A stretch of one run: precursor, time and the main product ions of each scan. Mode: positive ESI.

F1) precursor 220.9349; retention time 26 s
61.0110 ... 4
79.0212 ... 3
90.9767 ... 74
145.9785 ... 3
159.0067 ... 13
161.0022 ... 100
184.0185 ... 2
205.9823 ... 15

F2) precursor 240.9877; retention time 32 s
84.9598 ... 77
102.9702 ... 14
120.9808 ... 6
162.9736 ... 40
180.9841 ... 100
198.9946 ... 10
204.0002 ... 5

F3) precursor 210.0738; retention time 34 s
61.0110 ... 18
62.0188 ... 17
72.9373 ... 7
79.0217 ... 4
90.9478 ... 14
105.9170 ... 7
108.9583 ... 5
118.9248 ... 6
123.9287 ... 4
135.9278 ... 5
150.9513 ... 15
151.9587 ... 10
159.0068 ... 8
162.9514 ... 12
163.9593 ... 6
165.9383 ... 9
168.9618 ... 10
180.9620 ... 21
183.9490 ... 5
186.9287 ... 5
187.0011 ... 11
210.0730 ... 100

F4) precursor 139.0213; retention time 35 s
56.9652 ... 4
61.0111 ... 10
62.0189 ... 4
76.9984 ... 7
79.0214 ... 4
86.0036 ... 22
95.0089 ... 5
97.0076 ... 5
97.9945 ... 4
106.9999 ... 49
108.9954 ... 3
116.0052 ... 100
120.0015 ... 5
125.0105 ... 6

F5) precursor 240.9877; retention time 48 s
84.9598 ... 76
102.9702 ... 14
120.9810 ... 5
162.9736 ... 43
180.9841 ... 100
198.9944 ... 9
204.0002 ... 5

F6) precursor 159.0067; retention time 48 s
61.0111 ... 14
86.0036 ... 3
97.9946 ... 4
106.9999 ... 43
116.0052 ... 100
125.0105 ... 9
159.0067 ... 35

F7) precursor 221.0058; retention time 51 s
61.0111 ... 6
79.0215 ... 4
90.9768 ... 3
142.9916 ... 2
145.9788 ... 2
159.0066 ... 21
161.0023 ... 99
184.0181 ... 2
202.9953 ... 4
205.9823 ... 17
221.0058 ... 100

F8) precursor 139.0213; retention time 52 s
56.9652 ... 3
61.0111 ... 22
76.9985 ... 8
79.0214 ... 3
86.0037 ... 24
95.0089 ... 9
97.0077 ... 14
97.9942 ... 3
107.0000 ... 41
108.9946 ... 3
116.0053 ... 100
120.0016 ... 6
125.0105 ... 8

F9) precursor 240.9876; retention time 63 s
84.9598 ... 77
102.9701 ... 12
120.9808 ... 5
134.9791 ... 3
162.9735 ... 37
180.9841 ... 100
198.9945 ... 9
204.0001 ... 6

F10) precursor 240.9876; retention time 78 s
84.9598 ... 74
102.1048 ... 2
102.9702 ... 13
120.9810 ... 7
157.1343 ... 3
162.9738 ... 35
180.9843 ... 100
198.9952 ... 9
203.9998 ... 6

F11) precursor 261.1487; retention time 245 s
81.0701 ... 13
93.0699 ... 15
95.0493 ... 16
105.0699 ... 15
109.0649 ... 17
117.0700 ... 16
119.0857 ... 41
131.0860 ... 28
135.0806 ... 45
143.0857 ... 42
147.0805 ... 13
155.0856 ... 21
157.1013 ... 18
159.0804 ... 23
168.0939 ... 17
173.1324 ... 34
183.1169 ... 83
187.0758 ... 12
201.1275 ... 100
211.1118 ... 22
229.1225 ... 59
261.1504 ... 68

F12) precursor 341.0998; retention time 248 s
51.2918 ... 6
51.3968 ... 5
60.7688 ... 6
68.3807 ... 6
76.6730 ... 6
77.4227 ... 6
78.7259 ... 7
78.7308 ... 7
83.3403 ... 7
91.1553 ... 7
107.1791 ... 6
189.3228 ... 8
281.0780 ... 76
341.0998 ... 100

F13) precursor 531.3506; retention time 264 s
51.0713 ... 5
183.0347 ... 5
200.2019 ... 5
203.0526 ... 21
351.2871 ... 24
407.0103 ... 7
531.3504 ... 100

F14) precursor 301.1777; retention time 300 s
186.0155 ... 2
286.0473 ... 100
301.1775 ... 32

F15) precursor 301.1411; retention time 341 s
55.9665 ... 3
91.8642 ... 3
156.9435 ... 4
286.0472 ... 75
301.1414 ... 100

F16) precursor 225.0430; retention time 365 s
121.0750 ... 1
137.0834 ... 1
173.8959 ... 2
225.0429 ... 100

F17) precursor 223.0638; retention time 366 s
91.0573 ... 8
106.9838 ... 7
159.0071 ... 10
176.9804 ... 41
177.0187 ... 7
194.9903 ... 10
199.9974 ... 19
207.0335 ... 10
209.0116 ... 12
223.0635 ... 100

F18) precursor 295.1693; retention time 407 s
95.0855 ... 8
119.0855 ... 10
135.0804 ... 16
143.0854 ... 10
147.0805 ... 14
157.1017 ... 7
159.0808 ... 10
161.0968 ... 8
173.0965 ... 21
185.0961 ... 10
187.1117 ... 14
195.1172 ... 10
196.1246 ... 9
199.1119 ... 29
201.1274 ... 10
213.1275 ... 7
237.1279 ... 8
239.1069 ... 9
249.1638 ... 15
267.1751 ... 12
277.1588 ... 20
295.1729 ... 100

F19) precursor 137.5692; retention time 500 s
55.9349 ... 80
70.9580 ... 9
88.9684 ... 26
90.9479 ... 7
95.0856 ... 7
106.9792 ... 6
114.9714 ... 6
128.9508 ... 100
132.9587 ... 5

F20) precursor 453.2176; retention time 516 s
99.8627 ... 3
141.0220 ... 5
155.0380 ... 12
159.0330 ... 5
173.0486 ... 11
197.0490 ... 6
199.0645 ... 7
208.8440 ... 4
215.0586 ... 6
244.8244 ... 4
255.0897 ... 21
273.1010 ... 100
273.1288 ... 7
291.1110 ... 20
296.1190 ... 4
366.8688 ... 4
453.2198 ... 56

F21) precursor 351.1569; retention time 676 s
55.9236 ... 4
90.9765 ... 13
91.8688 ... 7
149.8458 ... 6
185.0211 ... 11
308.0240 ... 6
334.8721 ... 6
351.1565 ... 100

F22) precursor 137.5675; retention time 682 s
55.9349 ... 54
81.0699 ... 5
88.9685 ... 16
95.0855 ... 9
128.9507 ... 100
132.9580 ... 6

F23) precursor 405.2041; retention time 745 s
64.9776 ... 10
91.8654 ... 8
91.8703 ... 5
185.0207 ... 16
200.9523 ... 9
244.7396 ... 4
405.2035 ... 100

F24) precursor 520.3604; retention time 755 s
50.9294 ... 4
160.1465 ... 5
178.0994 ... 6
295.3297 ... 4
417.2975 ... 20
433.2925 ... 100
461.2849 ... 5
520.3611 ... 38

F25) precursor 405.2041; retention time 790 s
64.9778 ... 27
130.0443 ... 7
164.8341 ... 8
185.0205 ... 20
197.2389 ... 8
200.9529 ... 9
205.0631 ... 7
219.1104 ... 8
263.8618 ... 9
345.6620 ... 9
405.2029 ... 100

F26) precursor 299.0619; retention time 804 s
77.9383 ... 3
90.0235 ... 3
112.0772 ... 3
175.0385 ... 4
266.9999 ... 5
281.0501 ... 10
283.0314 ... 11
299.0616 ... 100

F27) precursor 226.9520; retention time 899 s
90.9767 ... 100
91.0543 ... 64
135.0437 ... 2
158.9640 ... 8

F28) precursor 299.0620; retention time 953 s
90.0909 ... 6
91.8676 ... 9
281.0504 ... 12
283.0288 ... 12
285.0272 ... 15
286.0761 ... 7
299.0616 ... 100

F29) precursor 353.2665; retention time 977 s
80.9477 ... 19
80.9519 ... 11
90.9767 ... 32
216.9218 ... 8
285.0717 ... 8
353.2655 ... 100

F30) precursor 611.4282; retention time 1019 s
299.1980 ... 100
317.2087 ... 5
335.2191 ... 42
611.4286 ... 26

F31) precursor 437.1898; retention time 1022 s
57.0340 ... 5
60.9475 ... 6
90.9766 ... 44
139.0173 ... 6
140.0887 ... 6
141.8532 ... 7
248.0820 ... 6
258.1446 ... 8
284.7669 ... 7
301.2115 ... 100
357.3934 ... 7
379.0330 ... 8
437.1929 ... 65

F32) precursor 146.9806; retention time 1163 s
64.9277 ... 4
97.0077 ... 5
105.9538 ... 2
122.0193 ... 4
123.9645 ... 22
124.0149 ... 100
142.0256 ... 13

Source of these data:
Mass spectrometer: Q Exactive
Sample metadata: method: ddMS2 collision energy 10 eV with in-source fragmentation; material: NIH natural products library pooled plates 8, 10, 18, 20, 28; run type: standard
Data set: IIN - Benchmarking dataset - NIH Natural Products - Dilutions and in-source fragmentation experiments
